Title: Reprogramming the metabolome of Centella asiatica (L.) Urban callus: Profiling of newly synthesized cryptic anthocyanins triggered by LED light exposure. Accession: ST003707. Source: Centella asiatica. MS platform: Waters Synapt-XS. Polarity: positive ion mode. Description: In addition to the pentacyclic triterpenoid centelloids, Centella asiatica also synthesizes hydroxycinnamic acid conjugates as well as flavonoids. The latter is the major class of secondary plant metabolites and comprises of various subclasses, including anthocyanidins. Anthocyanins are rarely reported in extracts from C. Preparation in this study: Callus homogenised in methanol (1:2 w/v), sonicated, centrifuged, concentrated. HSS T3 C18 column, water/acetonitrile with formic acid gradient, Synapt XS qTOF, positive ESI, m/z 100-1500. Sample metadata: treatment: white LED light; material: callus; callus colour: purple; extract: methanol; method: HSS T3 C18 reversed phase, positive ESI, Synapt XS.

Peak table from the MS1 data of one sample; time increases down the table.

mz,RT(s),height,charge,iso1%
220.048,64,2.1e2,-,-
362.185,64,2.9e2,-,-
189.150,64,2.8e2,-,-
522.243,65,2.4e2,-,-
354.138,65,2.9e2,-,-
281.095,65,2.7e2,-,-
180.099,65,2.7e2,-,-
273.105,65,2.3e2,-,-
362.133,65,2.2e2,-,-
271.100,65,1.8e2,-,-
156.091,65,4.0e2,-,-
362.120,65,2.1e2,-,-
366.146,66,4.1e2,-,-
351.096,66,2.7e2,-,-
180.105,66,2.6e2,-,-
482.067,66,2.0e2,-,-
490.212,66,4.5e2,-,-
462.223,66,2.2e2,-,-
492.209,66,2.0e2,-,-
171.165,67,1.9e2,-,-
351.100,67,2.4e2,-,-
150.054,68,2.7e2,-,-
263.045,68,2.6e2,-,-
235.143,68,3.3e2,-,-
362.189,68,2.3e2,-,-
385.125,68,2.0e2,-,-
158.099,68,2.9e2,-,-
525.246,69,2.6e2,-,-
325.143,69,5.6e2,-,-
150.070,69,3.9e2,-,-
149.059,69,3.8e2,-,-
198.116,69,2.6e2,-,-
261.056,69,2.1e2,-,-
354.313,69,1.8e2,-,-
150.052,69,3.2e2,-,-
189.148,69,3.0e2,-,-
525.228,69,2.1e2,-,-
461.251,69,3.5e2,-,-
351.101,69,2.5e2,-,-
176.120,69,2.2e2,-,-
